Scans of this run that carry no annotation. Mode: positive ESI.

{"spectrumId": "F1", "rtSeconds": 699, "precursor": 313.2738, "Mz": [95.084, 107.967, 135.127, 153.164, 183.111, 191.148, 195.025, 226.040, 227.056, 239.241, 242.302, 243.940, 257.155, 257.251, 275.253, 278.728, 299.053, 310.245, 311.148, 311.258, 313.275], "intensity": [7, 6, 8, 5, 6, 6, 6, 5, 6, 8, 7, 5, 5, 7, 5, 6, 9, 5, 6, 47, 100]}

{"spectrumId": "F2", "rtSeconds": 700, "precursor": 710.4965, "Mz": [212.154, 242.141, 266.289, 278.289, 367.127, 372.289, 404.269, 423.235, 454.298, 472.268, 495.276, 503.369, 507.316, 555.357, 579.382, 657.451, 666.864, 687.942, 707.427, 708.479, 708.567, 710.496], "intensity": [5, 6, 5, 5, 6, 6, 5, 5, 9, 5, 5, 10, 5, 5, 5, 5, 5, 5, 10, 13, 8, 100]}

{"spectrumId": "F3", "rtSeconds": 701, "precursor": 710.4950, "Mz": [105.067, 176.080, 217.205, 226.954, 348.225, 367.116, 439.206, 440.340, 453.306, 454.240, 454.295, 458.325, 495.278, 496.276, 552.339, 663.445, 706.490, 708.484, 708.581, 708.914, 708.977, 710.494], "intensity": [6, 7, 8, 10, 6, 6, 8, 6, 7, 8, 15, 7, 8, 12, 7, 9, 8, 10, 10, 8, 7, 100]}

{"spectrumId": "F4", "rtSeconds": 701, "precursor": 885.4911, "Mz": [104.993, 264.193, 311.258, 365.116, 444.695, 455.445, 469.291, 495.290, 496.296, 509.552, 715.425, 747.500, 749.517, 750.519, 751.439, 751.533, 752.528, 800.537, 881.562, 882.577, 883.644, 883.757], "intensity": [5, 5, 6, 5, 5, 5, 8, 9, 6, 5, 5, 9, 100, 39, 4, 16, 5, 6, 6, 10, 9, 5]}

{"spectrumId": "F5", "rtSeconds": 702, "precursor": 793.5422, "Mz": [97.027, 187.143, 243.085, 273.059, 311.270, 313.271, 314.275, 473.305, 495.293, 496.296, 497.308, 498.315, 543.288, 606.482, 615.499, 616.499, 723.507, 790.525, 791.478, 791.569, 791.948, 793.544], "intensity": [12, 10, 14, 10, 10, 62, 13, 11, 79, 36, 74, 11, 34, 14, 18, 17, 12, 10, 12, 14, 13, 100]}

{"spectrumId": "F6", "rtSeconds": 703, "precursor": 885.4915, "Mz": [184.136, 203.237, 222.155, 241.086, 311.264, 419.200, 432.238, 494.550, 495.289, 520.269, 596.320, 747.504, 749.516, 749.592, 750.520, 751.525, 752.530, 799.526, 813.584, 882.574, 882.671, 885.495], "intensity": [7, 6, 6, 6, 6, 6, 7, 6, 8, 6, 7, 8, 100, 9, 64, 15, 8, 6, 7, 10, 8, 6]}

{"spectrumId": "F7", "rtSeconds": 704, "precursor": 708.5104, "Mz": [439.200, 440.209, 495.265, 496.266, 497.267, 551.323, 552.251, 552.332, 553.329, 607.386, 620.828, 663.453, 664.457, 665.457, 704.471, 705.640, 705.807, 706.415, 706.467, 706.554, 706.900, 708.506], "intensity": [15, 7, 52, 6, 11, 31, 5, 23, 6, 13, 5, 91, 49, 6, 6, 5, 6, 10, 10, 5, 8, 100]}

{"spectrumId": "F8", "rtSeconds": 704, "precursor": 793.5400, "Mz": [84.887, 103.040, 130.160, 136.112, 153.155, 163.153, 170.094, 221.236, 243.077, 313.273, 359.254, 475.333, 495.290, 496.295, 497.306, 543.297, 615.519, 723.490, 724.620, 790.904, 791.935, 793.538], "intensity": [12, 15, 12, 12, 13, 13, 11, 11, 11, 51, 12, 12, 52, 16, 100, 30, 17, 20, 11, 11, 18, 68]}

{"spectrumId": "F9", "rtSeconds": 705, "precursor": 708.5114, "Mz": [383.141, 397.209, 439.202, 440.210, 494.070, 495.263, 496.266, 497.251, 511.259, 551.328, 552.326, 576.213, 607.387, 608.392, 624.535, 647.445, 663.447, 664.452, 704.466, 705.478, 706.422, 708.504], "intensity": [12, 6, 13, 11, 6, 100, 32, 9, 6, 52, 32, 6, 36, 12, 6, 6, 85, 43, 7, 7, 11, 68]}

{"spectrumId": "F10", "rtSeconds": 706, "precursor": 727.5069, "Mz": [685.433, 686.436, 687.439], "intensity": [100, 50, 13]}

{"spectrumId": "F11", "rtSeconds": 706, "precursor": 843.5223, "Mz": [185.036, 204.874, 307.209, 367.328, 469.271, 470.264, 471.273, 476.272, 495.293, 498.411, 548.340, 710.406, 751.841, 775.530, 776.534, 777.531, 779.520, 802.853, 839.473, 839.611, 840.594, 841.698], "intensity": [6, 6, 5, 5, 15, 6, 7, 5, 12, 6, 7, 6, 6, 100, 47, 17, 7, 6, 7, 8, 6, 6]}

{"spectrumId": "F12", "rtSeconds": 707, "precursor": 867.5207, "Mz": [201.072, 207.108, 259.109, 299.064, 434.151, 497.313, 498.316, 499.333, 579.344, 584.255, 675.491, 797.515, 798.599, 799.531, 800.530, 801.525, 801.733, 802.557, 863.460, 865.521, 865.570, 865.725], "intensity": [6, 8, 8, 6, 6, 9, 7, 8, 8, 7, 7, 7, 8, 100, 52, 19, 6, 8, 9, 13, 17, 10]}

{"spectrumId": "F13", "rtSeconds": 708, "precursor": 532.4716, "Mz": [107.073, 119.141, 195.100, 199.059, 226.944, 299.177, 348.273, 362.932, 368.814, 376.228, 383.198, 395.327, 439.747, 489.825, 519.520, 529.381, 529.411, 529.456, 530.421, 530.523, 532.468], "intensity": [9, 6, 6, 7, 8, 6, 7, 7, 8, 6, 6, 8, 7, 8, 6, 7, 10, 14, 6, 11, 100]}

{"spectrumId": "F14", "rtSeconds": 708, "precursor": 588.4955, "Mz": [107.088, 133.101, 234.210, 243.225, 258.261, 262.081, 271.214, 273.111, 285.243, 303.274, 311.256, 313.274, 314.268, 335.258, 336.250, 363.296, 376.244, 436.797, 470.523, 573.483, 586.480, 588.494], "intensity": [3, 3, 3, 3, 3, 3, 3, 3, 4, 3, 3, 23, 3, 9, 4, 3, 3, 3, 3, 7, 8, 100]}

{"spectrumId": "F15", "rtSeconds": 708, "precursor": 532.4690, "Mz": [166.062, 226.948, 235.091, 249.222, 252.163, 284.302, 293.176, 325.220, 353.268, 379.277, 419.815, 426.818, 430.287, 470.808, 477.295, 484.168, 516.476, 517.757, 529.365, 530.378, 530.525, 532.470], "intensity": [6, 5, 5, 5, 5, 14, 5, 5, 5, 5, 8, 6, 5, 7, 6, 5, 5, 5, 10, 7, 7, 100]}

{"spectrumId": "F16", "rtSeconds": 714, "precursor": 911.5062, "Mz": [227.954, 239.237, 243.087, 249.147, 299.074, 320.228, 345.312, 431.366, 497.309, 498.300, 519.248, 519.298, 564.291, 760.294, 775.531, 776.064, 776.535, 777.537, 779.558, 865.505, 909.778, 909.843], "intensity": [4, 6, 4, 5, 4, 4, 4, 4, 13, 7, 5, 5, 5, 4, 100, 4, 61, 15, 7, 6, 4, 4]}

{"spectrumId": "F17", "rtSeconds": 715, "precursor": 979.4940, "Mz": [83.006, 185.042, 187.141, 226.951, 232.159, 447.907, 497.308, 519.294, 537.293, 559.282, 638.308, 775.530, 776.536, 777.542, 778.558, 797.511, 799.525, 843.506, 844.503, 901.495, 933.491, 934.490], "intensity": [9, 11, 10, 13, 9, 11, 18, 20, 13, 21, 10, 100, 39, 27, 10, 18, 10, 13, 10, 9, 46, 11]}

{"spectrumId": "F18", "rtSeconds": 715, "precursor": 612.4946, "Mz": [95.090, 178.077, 259.199, 283.313, 286.282, 335.180, 338.310, 359.268, 402.315, 422.274, 480.514, 517.395, 545.473, 550.487, 587.681, 593.540, 597.522, 605.855, 609.501, 610.199, 610.492, 612.496], "intensity": [8, 9, 10, 15, 9, 11, 9, 9, 8, 8, 9, 9, 9, 9, 10, 8, 8, 9, 12, 8, 19, 100]}

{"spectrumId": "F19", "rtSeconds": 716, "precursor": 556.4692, "Mz": [97.072, 105.071, 234.192, 255.295, 264.267, 266.293, 279.283, 291.281, 311.252, 384.317, 408.430, 420.880, 472.494, 513.477, 514.451, 518.488, 524.499, 536.496, 537.511, 554.374, 554.530, 556.469], "intensity": [4, 4, 4, 4, 4, 4, 4, 4, 4, 5, 4, 4, 4, 4, 4, 4, 4, 9, 4, 5, 4, 100]}

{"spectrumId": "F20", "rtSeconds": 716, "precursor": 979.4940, "Mz": [62.013, 130.992, 241.157, 259.189, 296.117, 299.069, 319.232, 498.309, 520.287, 537.299, 559.281, 741.672, 775.532, 776.542, 777.528, 797.517, 843.532, 933.491, 934.496, 935.460, 975.892, 977.673], "intensity": [10, 11, 10, 9, 9, 17, 12, 11, 9, 23, 11, 10, 100, 32, 18, 15, 10, 27, 12, 11, 10, 10]}

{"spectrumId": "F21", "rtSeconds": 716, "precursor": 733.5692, "Mz": [150.101, 177.055, 178.064, 194.088, 237.226, 243.111, 271.223, 400.244, 402.311, 423.366, 454.250, 469.269, 469.354, 483.302, 496.557, 509.311, 522.595, 606.462, 688.512, 689.520, 731.583, 731.641], "intensity": [22, 59, 25, 23, 20, 20, 21, 39, 22, 20, 55, 100, 21, 22, 20, 59, 22, 31, 26, 23, 21, 21]}

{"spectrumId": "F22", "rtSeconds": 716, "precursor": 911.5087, "Mz": [97.025, 256.173, 304.269, 348.292, 364.124, 497.306, 498.316, 519.294, 582.822, 610.282, 735.414, 758.275, 758.374, 775.531, 776.533, 777.538, 778.545, 781.911, 908.728, 909.620, 909.760, 909.837], "intensity": [4, 3, 3, 3, 4, 7, 5, 7, 3, 3, 3, 3, 3, 100, 49, 17, 7, 3, 4, 4, 5, 4]}

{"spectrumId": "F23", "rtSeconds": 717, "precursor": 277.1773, "Mz": [166.095, 167.094, 167.120, 191.175, 207.874, 217.930, 221.121, 232.975, 235.100, 275.127, 275.160, 275.263, 277.178], "intensity": [7, 9, 8, 6, 7, 9, 8, 7, 7, 11, 13, 8, 100]}

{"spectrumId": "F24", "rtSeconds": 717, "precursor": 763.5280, "Mz": [189.161, 443.264, 490.200, 495.295, 496.305, 509.307, 511.330, 523.602, 693.459, 704.997, 715.580, 723.037, 729.586, 732.417, 735.960, 759.533, 759.840, 760.501, 761.512, 761.586, 761.990, 763.529], "intensity": [9, 8, 7, 16, 8, 17, 9, 9, 7, 8, 7, 8, 7, 7, 9, 13, 8, 7, 19, 16, 8, 100]}

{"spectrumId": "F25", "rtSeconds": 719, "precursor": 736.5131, "Mz": [97.104, 145.101, 177.057, 178.128, 194.082, 243.099, 454.258, 455.272, 469.278, 495.296, 509.311, 522.592, 523.597, 688.521, 689.516, 732.917, 733.425, 733.491, 733.555, 734.568, 734.617, 736.510], "intensity": [2, 2, 3, 3, 3, 2, 5, 3, 3, 3, 2, 3, 3, 3, 3, 3, 4, 2, 2, 3, 3, 100]}

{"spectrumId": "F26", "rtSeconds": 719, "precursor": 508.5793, "Mz": [82.938, 132.970, 167.068, 170.835, 208.175, 208.213, 220.769, 254.280, 256.301, 258.232, 258.302, 259.327, 270.277, 363.289, 379.323, 408.221, 431.807, 488.469, 490.389, 492.392, 505.350, 508.578], "intensity": [5, 5, 5, 5, 7, 8, 5, 5, 5, 5, 5, 5, 7, 5, 5, 5, 5, 6, 6, 5, 6, 100]}

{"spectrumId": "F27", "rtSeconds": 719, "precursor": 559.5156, "Mz": [275.885, 305.173, 306.143, 308.295, 334.342, 350.424, 425.199, 481.003, 493.325, 516.430, 517.490, 523.574, 534.755, 535.297, 556.352, 556.472, 557.474, 557.564, 559.517], "intensity": [8, 9, 8, 8, 6, 9, 7, 9, 9, 7, 7, 8, 6, 13, 10, 44, 18, 7, 100]}

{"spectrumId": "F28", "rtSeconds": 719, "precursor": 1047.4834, "Mz": [129.077, 259.087, 294.185, 294.951, 387.206, 447.279, 497.306, 498.304, 499.319, 587.314, 683.924, 685.361, 775.534, 776.542, 777.528, 797.515, 798.516, 934.533, 1001.476, 1002.456, 1002.506, 1003.486], "intensity": [14, 11, 10, 11, 9, 11, 21, 11, 9, 10, 9, 9, 100, 44, 11, 15, 14, 10, 23, 12, 19, 10]}

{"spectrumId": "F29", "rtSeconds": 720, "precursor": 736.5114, "Mz": [150.095, 177.052, 194.115, 226.954, 250.163, 301.170, 362.918, 461.214, 469.289, 470.280, 483.292, 598.466, 648.086, 656.490, 689.524, 690.498, 691.021, 698.490, 733.422, 733.582, 734.624, 736.513], "intensity": [11, 16, 9, 9, 10, 9, 11, 9, 17, 11, 12, 9, 10, 11, 10, 15, 10, 12, 10, 12, 12, 100]}

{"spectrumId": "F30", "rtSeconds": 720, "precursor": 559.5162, "Mz": [93.079, 158.968, 183.073, 187.056, 227.203, 257.794, 282.277, 350.279, 408.487, 446.245, 497.960, 499.485, 518.390, 520.433, 535.285, 556.472, 557.268, 557.376, 557.481, 557.536, 559.519], "intensity": [13, 11, 10, 9, 11, 10, 9, 8, 9, 8, 11, 9, 9, 13, 9, 23, 8, 10, 53, 18, 100]}

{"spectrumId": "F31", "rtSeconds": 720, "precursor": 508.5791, "Mz": [134.093, 142.124, 242.281, 254.275, 270.320, 284.322, 290.324, 347.260, 381.183, 440.215, 447.410, 465.344, 471.405, 471.819, 476.144, 476.491, 491.867, 494.492, 505.304, 505.427, 505.834, 508.579], "intensity": [6, 6, 6, 6, 6, 7, 7, 6, 7, 7, 7, 7, 7, 6, 10, 7, 9, 13, 6, 6, 6, 100]}

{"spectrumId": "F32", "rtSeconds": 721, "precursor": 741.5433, "Mz": [142.939, 146.987, 158.964, 234.186, 236.228, 318.308, 595.456, 611.586, 627.625, 660.559, 672.569, 685.528, 706.897, 710.887, 737.512, 738.520, 738.601, 738.655, 739.532, 739.581, 739.611, 741.547], "intensity": [5, 5, 5, 5, 5, 5, 5, 5, 8, 7, 5, 6, 5, 5, 29, 12, 12, 6, 13, 13, 16, 100]}

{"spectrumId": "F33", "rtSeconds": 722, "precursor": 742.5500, "Mz": [111.119, 132.993, 214.151, 236.247, 393.273, 447.229, 503.411, 533.385, 601.406, 607.498, 609.517, 622.612, 659.414, 675.535, 680.384, 738.513, 738.712, 739.526, 739.583, 740.609, 740.655, 742.553], "intensity": [20, 25, 25, 28, 23, 20, 23, 23, 20, 20, 23, 23, 21, 20, 22, 28, 25, 31, 33, 43, 32, 100]}

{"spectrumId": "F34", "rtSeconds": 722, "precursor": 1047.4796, "Mz": [298.278, 299.088, 363.248, 372.171, 395.142, 497.287, 499.293, 517.273, 519.280, 537.307, 559.302, 560.287, 593.413, 615.362, 682.374, 775.533, 776.536, 777.551, 797.516, 798.526, 1000.482, 1001.480], "intensity": [10, 8, 10, 10, 9, 15, 11, 11, 14, 10, 11, 12, 10, 9, 8, 100, 47, 15, 9, 12, 8, 22]}

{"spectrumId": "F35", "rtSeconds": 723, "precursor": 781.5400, "Mz": [142.074, 144.892, 219.216, 247.185, 311.252, 313.267, 441.206, 495.293, 496.299, 496.371, 497.303, 498.312, 499.312, 519.293, 570.507, 646.992, 704.750, 716.422, 777.537, 778.550, 779.538, 781.538], "intensity": [8, 8, 11, 9, 10, 10, 8, 41, 27, 9, 12, 19, 22, 14, 8, 8, 8, 9, 94, 31, 32, 100]}

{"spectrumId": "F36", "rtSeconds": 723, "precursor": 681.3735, "Mz": [231.162, 283.266, 289.209, 304.270, 423.351, 427.312, 610.971, 612.498, 615.377, 618.390, 634.486, 657.769, 663.445, 677.405, 677.902, 678.430, 678.488, 678.607, 679.381, 679.502, 679.598, 681.372], "intensity": [28, 26, 34, 25, 29, 26, 25, 39, 27, 26, 29, 29, 39, 42, 25, 36, 29, 31, 26, 36, 31, 100]}

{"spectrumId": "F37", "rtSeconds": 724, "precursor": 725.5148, "Mz": [136.861, 259.132, 309.171, 311.239, 329.260, 343.163, 498.311, 502.153, 588.498, 636.043, 662.450, 685.436, 685.862, 686.253, 686.438, 687.444, 703.424, 721.454, 722.505, 723.513, 723.588, 725.518], "intensity": [4, 3, 4, 4, 3, 4, 5, 4, 4, 4, 4, 100, 4, 3, 61, 6, 4, 4, 7, 5, 8, 12]}

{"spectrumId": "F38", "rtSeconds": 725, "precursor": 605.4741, "Mz": [90.979, 135.123, 194.126, 215.089, 249.151, 271.329, 283.313, 325.181, 325.206, 374.286, 375.461, 379.200, 401.941, 477.387, 508.560, 521.601, 537.498, 542.484, 602.493, 603.408, 603.648, 605.476], "intensity": [4, 4, 4, 4, 5, 4, 5, 5, 4, 5, 4, 4, 5, 4, 4, 5, 4, 4, 7, 14, 5, 100]}

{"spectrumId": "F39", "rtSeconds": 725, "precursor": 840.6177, "Mz": [226.951, 259.209, 281.068, 313.273, 362.937, 422.209, 465.383, 497.305, 498.314, 519.289, 520.303, 522.597, 617.515, 775.532, 776.538, 777.539, 797.507, 798.534, 837.483, 837.549, 837.638, 838.479], "intensity": [7, 6, 7, 4, 4, 4, 4, 14, 6, 5, 4, 4, 4, 100, 45, 14, 7, 6, 5, 8, 4, 7]}

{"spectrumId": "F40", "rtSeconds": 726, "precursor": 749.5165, "Mz": [146.118, 203.053, 309.243, 311.249, 469.278, 470.283, 495.296, 496.287, 497.300, 519.326, 521.316, 709.378, 710.385, 711.378, 745.573, 745.826, 746.564, 746.857, 747.594, 747.854, 747.916, 749.519], "intensity": [3, 2, 2, 3, 7, 3, 12, 4, 3, 2, 5, 7, 4, 6, 2, 2, 4, 9, 3, 3, 3, 100]}

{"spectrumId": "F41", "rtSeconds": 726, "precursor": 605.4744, "Mz": [134.058, 159.115, 215.090, 216.089, 251.143, 254.282, 281.303, 282.319, 284.222, 346.319, 442.947, 482.576, 507.336, 536.460, 555.992, 577.718, 590.422, 602.518, 603.409, 603.482, 603.534, 605.475], "intensity": [3, 3, 5, 3, 3, 4, 3, 3, 3, 4, 3, 3, 3, 4, 3, 4, 3, 4, 14, 6, 5, 100]}

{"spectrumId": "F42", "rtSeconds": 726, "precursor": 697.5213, "Mz": [135.100, 226.955, 235.138, 263.246, 271.047, 331.101, 345.168, 425.200, 442.210, 461.377, 470.489, 490.412, 497.364, 564.501, 588.479, 614.425, 661.900, 694.375, 694.950, 695.563, 695.933, 697.521], "intensity": [3, 3, 3, 3, 3, 3, 3, 3, 3, 3, 3, 3, 3, 8, 3, 3, 4, 8, 4, 5, 3, 100]}

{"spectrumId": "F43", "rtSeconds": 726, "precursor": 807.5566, "Mz": [146.117, 162.983, 226.953, 274.231, 307.204, 311.268, 312.272, 495.293, 496.296, 498.315, 523.607, 547.314, 555.225, 583.254, 609.786, 737.494, 738.591, 804.545, 805.536, 805.556, 805.664, 807.558], "intensity": [27, 6, 18, 6, 7, 7, 6, 50, 26, 6, 6, 6, 6, 8, 7, 8, 6, 17, 6, 17, 7, 100]}

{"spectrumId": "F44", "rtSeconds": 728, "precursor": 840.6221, "Mz": [105.041, 135.121, 226.948, 299.066, 430.912, 475.342, 497.311, 498.306, 519.286, 618.531, 635.552, 637.414, 702.868, 708.958, 775.533, 776.537, 777.536, 790.718, 797.735, 798.523, 837.471, 838.498], "intensity": [4, 4, 5, 4, 9, 4, 10, 6, 10, 4, 4, 5, 7, 4, 100, 47, 9, 4, 4, 6, 4, 4]}

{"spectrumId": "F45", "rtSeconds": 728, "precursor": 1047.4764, "Mz": [201.160, 226.957, 325.210, 379.918, 389.234, 463.347, 508.296, 519.291, 542.280, 557.298, 561.285, 703.901, 775.535, 776.547, 777.605, 797.386, 803.564, 978.459, 983.047, 1001.484, 1002.467, 1009.165], "intensity": [10, 17, 11, 9, 10, 9, 9, 13, 11, 10, 10, 10, 100, 33, 9, 10, 9, 11, 9, 21, 13, 11]}

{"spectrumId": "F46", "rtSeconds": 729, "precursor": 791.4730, "Mz": [133.078, 226.951, 272.156, 421.250, 465.230, 466.229, 537.253, 538.256, 539.256, 565.279, 566.290, 567.298, 568.290, 610.275, 611.289, 612.287, 756.532, 757.023, 788.602, 789.496, 789.556, 791.478], "intensity": [3, 5, 4, 4, 6, 4, 7, 11, 7, 7, 7, 11, 5, 6, 28, 20, 5, 4, 5, 4, 10, 100]}

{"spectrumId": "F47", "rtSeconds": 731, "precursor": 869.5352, "Mz": [239.236, 259.079, 349.199, 497.310, 498.320, 545.307, 585.306, 592.265, 593.276, 594.277, 799.529, 801.550, 802.552, 803.555, 804.555, 823.527, 824.538, 869.536], "intensity": [4, 5, 3, 12, 6, 9, 4, 5, 17, 6, 4, 100, 55, 28, 4, 5, 5, 3]}

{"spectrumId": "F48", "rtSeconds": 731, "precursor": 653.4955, "Mz": [203.153, 226.955, 364.266, 447.154, 447.369, 449.751, 456.147, 478.536, 483.373, 520.279, 577.402, 583.516, 585.457, 588.619, 589.490, 650.495, 650.592, 650.717, 651.476, 651.538, 651.716, 653.499], "intensity": [3, 3, 3, 3, 4, 3, 3, 3, 3, 4, 3, 3, 5, 3, 3, 3, 3, 4, 3, 4, 5, 100]}

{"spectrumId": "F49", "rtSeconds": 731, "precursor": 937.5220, "Mz": [161.134, 177.091, 259.084, 334.106, 443.450, 497.311, 498.316, 514.367, 522.233, 537.226, 545.306, 567.384, 579.269, 596.856, 628.492, 685.467, 801.550, 802.551, 803.550, 804.548, 873.611, 935.763], "intensity": [5, 5, 5, 5, 5, 15, 5, 5, 6, 5, 11, 5, 8, 6, 6, 5, 100, 84, 24, 10, 5, 5]}

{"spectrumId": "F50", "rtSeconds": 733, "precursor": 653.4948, "Mz": [159.114, 177.064, 282.308, 305.869, 348.396, 360.435, 398.945, 399.148, 405.848, 464.507, 465.821, 588.506, 605.503, 621.534, 622.348, 648.050, 650.529, 650.730, 650.896, 651.439, 651.927, 653.495], "intensity": [4, 4, 4, 4, 4, 4, 4, 4, 4, 4, 4, 4, 4, 4, 5, 4, 7, 5, 4, 6, 4, 100]}

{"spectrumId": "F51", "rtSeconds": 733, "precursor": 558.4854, "Mz": [129.095, 169.019, 217.094, 264.270, 265.271, 278.795, 283.282, 321.137, 332.231, 357.151, 384.907, 486.422, 507.510, 514.484, 526.827, 537.502, 538.515, 556.348, 556.392, 556.482, 556.529, 558.484], "intensity": [5, 4, 4, 4, 8, 3, 4, 3, 4, 3, 3, 3, 4, 4, 3, 4, 6, 4, 4, 6, 7, 100]}

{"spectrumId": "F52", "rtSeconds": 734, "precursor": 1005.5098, "Mz": [134.998, 226.953, 281.056, 288.249, 329.202, 339.149, 349.214, 388.311, 464.336, 489.813, 497.315, 498.322, 801.546, 802.549, 803.549, 823.525, 824.533, 825.528, 959.505, 960.520, 1001.632, 1002.703], "intensity": [10, 29, 16, 10, 9, 10, 9, 9, 10, 9, 22, 17, 100, 36, 28, 9, 11, 16, 25, 24, 11, 10]}

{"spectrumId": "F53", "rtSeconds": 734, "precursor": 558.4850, "Mz": [169.102, 244.924, 253.279, 265.270, 267.278, 282.272, 326.301, 410.274, 501.389, 507.491, 512.509, 518.989, 519.496, 536.488, 537.509, 538.516, 542.505, 547.701, 555.582, 555.840, 556.474, 558.484], "intensity": [1, 1, 1, 3, 1, 1, 2, 1, 1, 1, 1, 2, 2, 2, 3, 1, 2, 1, 1, 2, 2, 100]}

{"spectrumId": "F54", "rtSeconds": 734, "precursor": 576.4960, "Mz": [158.960, 165.854, 185.131, 224.997, 245.095, 274.142, 282.309, 360.196, 371.334, 431.266, 487.414, 488.504, 507.343, 534.331, 555.043, 573.393, 573.492, 574.400, 574.476, 574.556, 574.624, 576.494], "intensity": [3, 3, 4, 3, 3, 3, 3, 3, 4, 3, 3, 4, 4, 3, 3, 5, 6, 3, 4, 3, 3, 100]}

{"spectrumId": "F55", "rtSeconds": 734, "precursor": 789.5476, "Mz": [105.067, 185.044, 278.217, 301.896, 313.275, 369.174, 423.264, 457.302, 497.310, 498.316, 511.323, 519.291, 533.308, 576.493, 611.278, 612.292, 646.950, 650.441, 787.405, 787.599, 787.648, 789.547], "intensity": [3, 3, 4, 3, 3, 3, 3, 3, 13, 4, 11, 6, 6, 3, 10, 6, 3, 4, 4, 4, 5, 100]}

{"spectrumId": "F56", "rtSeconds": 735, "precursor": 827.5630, "Mz": [47.068, 155.132, 163.148, 226.953, 265.252, 310.852, 339.282, 390.160, 495.285, 497.306, 522.604, 523.321, 524.320, 525.332, 545.307, 571.316, 573.439, 692.429, 824.536, 825.579, 825.677, 827.562], "intensity": [5, 4, 4, 5, 7, 4, 4, 4, 6, 7, 7, 18, 7, 4, 12, 15, 4, 4, 6, 6, 5, 100]}

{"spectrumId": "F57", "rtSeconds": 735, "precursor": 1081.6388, "Mz": [227.179, 296.114, 474.276, 537.286, 648.367, 732.384, 775.554, 847.562, 869.553, 901.569, 902.577, 903.590, 917.550, 961.585, 962.592, 963.591, 989.562, 1021.614, 1022.603, 1023.630, 1077.625, 1081.633], "intensity": [7, 7, 15, 10, 10, 8, 10, 8, 11, 49, 29, 9, 11, 33, 16, 16, 8, 26, 19, 12, 10, 100]}

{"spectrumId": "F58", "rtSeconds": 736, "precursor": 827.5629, "Mz": [93.077, 112.109, 175.054, 175.152, 226.951, 252.165, 287.239, 319.224, 339.271, 499.310, 501.342, 523.324, 524.337, 545.307, 546.307, 571.319, 749.373, 757.025, 776.835, 824.548, 825.553, 827.561], "intensity": [5, 5, 5, 4, 7, 5, 4, 4, 4, 5, 5, 15, 9, 22, 8, 7, 5, 5, 4, 8, 7, 100]}

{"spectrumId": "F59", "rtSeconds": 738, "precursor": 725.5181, "Mz": [105.067, 129.057, 243.088, 271.161, 320.863, 391.223, 395.245, 469.281, 470.276, 496.593, 497.308, 498.316, 558.492, 588.502, 625.485, 660.517, 685.433, 686.437, 703.462, 722.472, 723.479, 725.519], "intensity": [3, 4, 4, 3, 5, 3, 3, 23, 5, 4, 11, 8, 5, 6, 3, 7, 45, 18, 3, 4, 4, 100]}

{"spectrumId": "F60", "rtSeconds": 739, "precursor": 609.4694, "Mz": [191.145, 205.088, 247.184, 268.304, 282.317, 296.330, 336.925, 381.260, 439.292, 518.563, 538.594, 546.481, 572.399, 577.434, 605.847, 606.449, 606.977, 607.407, 607.470, 607.508, 607.641, 609.469], "intensity": [3, 3, 3, 2, 4, 2, 2, 4, 2, 2, 2, 2, 3, 3, 2, 2, 3, 2, 5, 4, 2, 100]}

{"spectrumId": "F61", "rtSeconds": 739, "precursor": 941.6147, "Mz": [186.053, 188.067, 226.952, 379.928, 448.228, 483.389, 497.318, 522.595, 545.291, 601.409, 659.357, 685.384, 686.386, 725.510, 780.576, 801.549, 802.549, 803.548, 804.616, 937.403, 939.625, 941.609], "intensity": [6, 6, 9, 8, 7, 6, 13, 9, 7, 7, 8, 15, 7, 9, 7, 18, 20, 8, 7, 9, 10, 100]}

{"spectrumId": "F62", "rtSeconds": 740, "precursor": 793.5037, "Mz": [313.271, 447.297, 469.275, 470.281, 497.313, 498.306, 537.296, 725.516, 725.654, 725.708, 726.518, 727.524, 747.498, 748.487, 790.554, 791.468, 791.541], "intensity": [4, 3, 17, 8, 7, 7, 4, 100, 4, 3, 50, 15, 5, 5, 3, 6, 4]}

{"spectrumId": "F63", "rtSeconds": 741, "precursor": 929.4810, "Mz": [203.158, 469.275, 537.308, 538.254, 597.249, 683.300, 725.516, 726.517, 727.520, 747.505, 748.491, 790.576, 792.575, 794.405, 794.525, 883.462, 884.477, 885.464, 925.543, 925.669, 927.535, 927.703], "intensity": [9, 20, 9, 10, 11, 9, 100, 38, 9, 10, 16, 13, 10, 9, 9, 25, 12, 10, 8, 8, 11, 10]}

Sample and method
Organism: Cyanobacteria
MS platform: maXis
Preparation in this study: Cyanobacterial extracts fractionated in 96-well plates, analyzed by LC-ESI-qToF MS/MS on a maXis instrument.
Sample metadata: method: LC-ESI-qToF MS/MS, maXis
Dataset: Cyanobacteria
